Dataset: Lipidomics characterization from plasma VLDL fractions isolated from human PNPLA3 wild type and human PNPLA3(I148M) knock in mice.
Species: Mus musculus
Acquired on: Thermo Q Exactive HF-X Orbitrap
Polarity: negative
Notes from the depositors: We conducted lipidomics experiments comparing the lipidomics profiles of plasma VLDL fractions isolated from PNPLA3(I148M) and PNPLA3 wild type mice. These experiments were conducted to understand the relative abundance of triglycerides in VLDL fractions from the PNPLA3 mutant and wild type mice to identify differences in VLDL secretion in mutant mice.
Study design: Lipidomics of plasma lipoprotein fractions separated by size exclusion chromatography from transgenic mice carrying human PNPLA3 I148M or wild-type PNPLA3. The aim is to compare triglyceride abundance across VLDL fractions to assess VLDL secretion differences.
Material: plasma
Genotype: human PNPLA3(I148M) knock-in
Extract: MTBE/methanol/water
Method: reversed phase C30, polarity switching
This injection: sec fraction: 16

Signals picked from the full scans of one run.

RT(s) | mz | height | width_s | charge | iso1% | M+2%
1368 | 646.856 | 1.4e5 | 4 | - | - | -
1368 | 621.620 | 1.3e5 | 18 | - | - | -
1368 | 511.474 | 1.3e5 | 11 | - | - | -
1368 | 304.126 | 1.2e5 | 24 | - | - | -
1368 | 537.901 | 1.1e5 | 7 | - | - | -
1368 | 383.354 | 1.1e5 | 22 | - | - | -
1368 | 402.885 | 1.0e5 | 5 | - | - | -
1368 | 327.093 | 1.0e5 | 7 | - | - | -
1368 | 298.887 | 1.0e5 | 4 | - | - | -
1368 | 457.919 | 9.9e4 | 5 | - | - | -
1368 | 757.649 | 9.2e4 | 10 | - | - | -
1368 | 735.726 | 8.0e4 | 6 | - | - | -
1368 | 362.876 | 6.4e4 | 11 | - | - | -
1369 | 367.135 | 2.3e5 | 10 | - | - | -
1369 | 663.667 | 2.3e5 | 9 | - | - | -
1369 | 367.907 | 1.9e5 | 11 | - | - | -
1369 | 635.635 | 1.8e5 | 9 | - | - | -
1369 | 607.604 | 1.8e5 | 11 | - | - | -
1369 | 551.541 | 1.8e5 | 11 | - | - | -
1369 | 743.595 | 1.7e5 | 10 | 1 | 56 | -
1369 | 428.101 | 1.7e5 | 17 | - | - | -
1369 | 300.081 | 1.6e5 | 12 | - | - | -
1369 | 225.897 | 1.6e5 | 20 | - | - | -
1369 | 455.152 | 1.6e5 | 49 | - | - | -
1369 | 470.973 | 1.6e5 | 10 | - | - | -
1369 | 341.108 | 1.5e5 | 6 | - | - | -
1369 | 691.698 | 1.5e5 | 12 | - | - | -
1369 | 498.785 | 1.4e5 | 7 | - | - | -
1369 | 400.109 | 1.4e5 | 17 | - | - | -
1369 | 265.951 | 1.4e5 | 4 | - | - | -
1369 | 469.913 | 1.4e5 | 8 | - | - | -
1369 | 386.130 | 1.4e5 | 27 | - | - | -
1369 | 707.693 | 1.3e5 | 5 | - | - | -
1369 | 679.662 | 1.3e5 | 9 | - | - | -
1369 | 262.990 | 1.3e5 | 32 | - | - | -
1369 | 215.868 | 1.3e5 | 4 | - | - | -
1369 | 277.071 | 1.2e5 | 8 | - | - | -
1369 | 365.135 | 1.2e5 | 8 | - | - | -
1369 | 507.877 | 1.2e5 | 16 | - | - | -
1369 | 595.568 | 1.1e5 | 8 | - | - | -
1369 | 364.878 | 1.1e5 | 6 | - | - | -
1369 | 255.110 | 9.4e4 | 3 | - | - | -
1369 | 301.526 | 9.1e4 | 11 | - | - | -
1369 | 355.124 | 8.0e4 | 4 | - | - | -
1369 | 201.113 | 6.5e4 | 9 | - | - | -
1369 | 242.176 | 2.3e5 | 40 | - | - | -
1369 | 554.874 | 2.2e5 | 10 | - | - | -
1369 | 537.526 | 2.1e5 | 11 | - | - | -
1369 | 401.926 | 1.9e5 | 10 | - | - | -
1369 | 301.115 | 1.9e5 | 53 | - | - | -
1369 | 713.621 | 1.8e5 | 14 | - | - | -
1369 | 762.602 | 1.7e5 | 38 | - | - | -
1369 | 204.970 | 1.5e5 | 10 | - | - | -
1369 | 705.714 | 1.5e5 | 6 | - | - | -
1369 | 301.077 | 1.5e5 | 7 | - | - | -
1369 | 314.109 | 1.5e5 | 28 | - | - | -
1369 | 257.939 | 1.4e5 | 6 | - | - | -
1369 | 331.113 | 1.4e5 | 13 | - | - | -
1369 | 286.027 | 1.3e5 | 7 | - | - | -
1369 | 727.601 | 1.3e5 | 17 | - | - | -
1369 | 208.049 | 1.3e5 | 7 | - | - | -
1369 | 678.687 | 1.2e5 | 4 | - | - | -
1369 | 282.087 | 1.2e5 | 8 | - | - | -
1369 | 294.097 | 1.1e5 | 6 | - | - | -
1369 | 286.116 | 1.1e5 | 28 | - | - | -
1369 | 246.121 | 1.1e5 | 19 | - | - | -
1369 | 329.158 | 1.1e5 | 18 | - | - | -
1369 | 510.498 | 1.1e5 | 6 | - | - | -
1369 | 244.107 | 9.9e4 | 90 | - | - | -
1369 | 375.152 | 9.7e4 | 9 | - | - | -
1369 | 323.036 | 9.6e4 | 6 | - | - | -
1370 | 278.111 | 1.8e5 | 18 | - | - | -
1370 | 751.718 | 1.7e5 | 55 | - | - | -
1370 | 273.121 | 1.6e5 | 22 | - | - | -
1370 | 455.411 | 1.6e5 | 25 | - | - | -
1370 | 668.627 | 1.4e5 | 55 | - | - | -
1370 | 468.451 | 1.3e5 | 23 | - | - | -
1370 | 737.581 | 1.1e5 | 13 | - | - | -
1370 | 440.420 | 1.1e5 | 26 | - | - | -
1370 | 372.127 | 9.7e4 | 11 | - | - | -
1371 | 357.153 | 2.1e5 | 15 | - | - | -
1371 | 218.078 | 1.5e5 | 43 | - | - | -
1371 | 300.976 | 8.7e4 | 24 | - | - | -
1372 | 471.404 | 1.5e5 | 22 | - | - | -
1372 | 522.911 | 1.1e5 | 16 | - | - | -
1372 | 227.115 | 9.4e4 | 10 | - | - | -
1372 | 724.690 | 8.6e4 | 38 | - | - | -
1374 | 237.088 | 9.5e4 | 17 | - | - | -
1375 | 625.577 | 1.1e5 | 10 | - | - | -
1375 | 361.148 | 8.1e4 | 18 | - | - | -
1376 | 229.108 | 8.4e4 | 25 | - | - | -
1376 | 548.883 | 7.0e4 | 5 | - | - | -
1376 | 301.523 | 6.8e4 | 6 | - | - | -
1376 | 248.937 | 1.6e5 | 3 | - | - | -
1376 | 269.140 | 1.0e5 | 28 | - | - | -
1376 | 807.780 | 9.6e4 | 6 | - | - | -
1376 | 247.796 | 9.0e4 | 6 | - | - | -
1376 | 542.486 | 8.2e4 | 18 | - | - | -
1378 | 208.072 | 7.0e4 | 8 | - | - | -
1380 | 249.023 | 1.2e5 | 20 | - | - | -
1380 | 486.424 | 6.9e4 | 6 | - | - | -
1381 | 401.925 | 1.2e5 | 10 | - | - | -
1381 | 570.890 | 8.7e4 | 11 | - | - | -
1382 | 212.979 | 2.3e5 | 147 | - | - | -
1382 | 258.121 | 1.1e5 | 8 | - | - | -
1383 | 317.966 | 9.4e4 | 20 | - | - | -
1383 | 579.573 | 9.0e4 | 11 | - | - | -
1383 | 752.721 | 8.2e4 | 5 | - | - | -
1383 | 348.870 | 1.7e5 | 10 | - | - | -
1383 | 249.010 | 1.6e5 | 4 | - | - | -
1383 | 852.965 | 1.0e5 | 25 | - | - | -
1383 | 403.159 | 9.9e4 | 5 | - | - | -
1383 | 521.914 | 8.1e4 | 19 | - | - | -
1383 | 756.945 | 6.9e4 | 5 | - | - | -
1383 | 598.548 | 6.9e4 | 7 | - | - | -
1383 | 835.813 | 6.4e4 | 9 | - | - | -
1384 | 236.106 | 1.3e5 | 134 | - | - | -
1384 | 557.504 | 1.2e5 | 11 | - | - | -
1384 | 248.730 | 1.1e5 | 15 | - | - | -
1384 | 710.650 | 8.9e4 | 17 | - | - | -
1384 | 227.115 | 8.6e4 | 13 | - | - | -
1384 | 551.541 | 8.0e4 | 5 | - | - | -
1385 | 838.948 | 1.4e5 | 12 | - | - | -
1385 | 230.041 | 9.7e4 | 36 | - | - | -
1385 | 511.474 | 9.6e4 | 11 | - | - | -
1385 | 358.086 | 9.3e4 | 18 | - | - | -
1385 | 494.852 | 8.3e4 | 8 | - | - | -
1385 | 572.888 | 8.3e4 | 11 | - | - | -
1385 | 586.838 | 7.9e4 | 11 | - | - | -
1386 | 472.936 | 8.7e4 | 11 | - | - | -
1386 | 339.201 | 8.2e4 | 9 | - | - | -
1386 | 470.913 | 7.7e4 | 6 | - | - | -
1386 | 486.423 | 7.4e4 | 20 | - | - | -
1387 | 248.937 | 1.9e5 | 9 | - | - | -
1387 | 385.135 | 9.0e4 | 17 | - | - | -
1387 | 200.919 | 8.0e4 | 25 | - | - | -
1387 | 466.945 | 7.7e4 | 7 | - | - | -
1389 | 793.630 | 1.3e5 | 28 | - | - | -
1389 | 606.848 | 7.6e4 | 18 | - | - | -
1389 | 807.780 | 7.2e4 | 6 | - | - | -
1390 | 456.898 | 9.0e4 | 22 | - | - | -
1390 | 458.895 | 9.0e4 | 6 | - | - | -
1390 | 221.154 | 8.7e4 | 37 | - | - | -
1390 | 840.945 | 9.9e4 | 26 | - | - | -
1390 | 653.608 | 9.5e4 | 11 | - | - | -
1390 | 294.953 | 8.4e4 | 8 | - | - | -
1390 | 264.934 | 8.1e4 | 11 | - | - | -
1390 | 586.903 | 7.3e4 | 7 | - | - | -
1390 | 556.871 | 7.2e4 | 19 | - | - | -
1391 | 285.967 | 8.9e4 | 18 | - | - | -
1391 | 570.891 | 7.2e4 | 10 | - | - | -
1391 | 208.049 | 6.3e4 | 12 | - | - | -
1392 | 514.922 | 1.0e5 | 7 | - | - | -
1392 | 399.150 | 8.1e4 | 19 | - | - | -
1392 | 421.942 | 7.4e4 | 15 | - | - | -
1392 | 651.630 | 6.6e4 | 9 | - | - | -
1393 | 276.104 | 7.6e4 | 7 | - | - | -
1393 | 203.020 | 7.0e4 | 7 | - | - | -
1394 | 565.557 | 1.1e5 | 29 | - | - | -
1394 | 331.113 | 9.4e4 | 47 | - | - | -
1395 | 253.089 | 1.0e5 | 18 | - | - | -
1395 | 329.158 | 1.0e5 | 16 | - | - | -
1395 | 249.150 | 1.0e5 | 9 | - | - | -
1395 | 314.109 | 9.3e4 | 12 | - | - | -
1395 | 507.877 | 7.5e4 | 5 | - | - | -
1395 | 239.129 | 6.7e4 | 7 | - | - | -
1396 | 224.855 | 1.7e5 | 15 | - | - | -
1396 | 231.048 | 8.2e4 | 16 | - | - | -
1396 | 574.884 | 7.6e4 | 11 | - | - | -
1396 | 361.148 | 7.0e4 | 22 | - | - | -
1397 | 346.872 | 1.4e5 | 23 | - | - | -
1397 | 625.577 | 9.9e4 | 21 | - | - | -
1397 | 236.930 | 9.3e4 | 20 | - | - | -
1397 | 744.597 | 9.0e4 | 6 | - | - | -
1397 | 756.946 | 8.6e4 | 12 | - | - | -
1397 | 863.844 | 7.3e4 | 7 | - | - | -
1397 | 525.471 | 7.3e4 | 14 | - | - | -
1397 | 248.830 | 1.2e5 | 59 | - | - | -
1397 | 551.541 | 1.2e5 | 14 | - | - | -
1397 | 542.486 | 1.0e5 | 8 | - | - | -
1397 | 269.140 | 9.9e4 | 47 | - | - | -
1397 | 333.939 | 7.7e4 | 7 | - | - | -
1397 | 492.856 | 7.7e4 | 10 | - | - | -
1398 | 891.875 | 6.1e4 | 6 | - | - | -
1399 | 702.588 | 1.1e5 | 7 | - | - | -
1399 | 257.126 | 1.1e5 | 28 | - | - | -
1399 | 752.721 | 7.6e4 | 14 | - | - | -
1400 | 586.903 | 1.2e5 | 19 | - | - | -
1400 | 243.060 | 9.6e4 | 29 | - | - | -
1401 | 541.483 | 2.0e5 | 157 | - | - | -
1401 | 212.988 | 5.7e4 | 7 | - | - | -
1402 | 428.964 | 1.7e5 | 13 | - | - | -
1402 | 247.094 | 1.3e5 | 34 | - | - | -
1402 | 294.179 | 1.2e5 | 67 | - | - | -
1402 | 262.989 | 1.2e5 | 11 | - | - | -
1402 | 466.945 | 1.1e5 | 6 | - | - | -
1402 | 727.600 | 8.0e4 | 7 | - | - | -
1403 | 248.937 | 1.8e5 | 9 | - | - | -
1403 | 250.159 | 1.2e5 | 29 | - | - | -
1403 | 713.621 | 1.2e5 | 58 | - | - | -
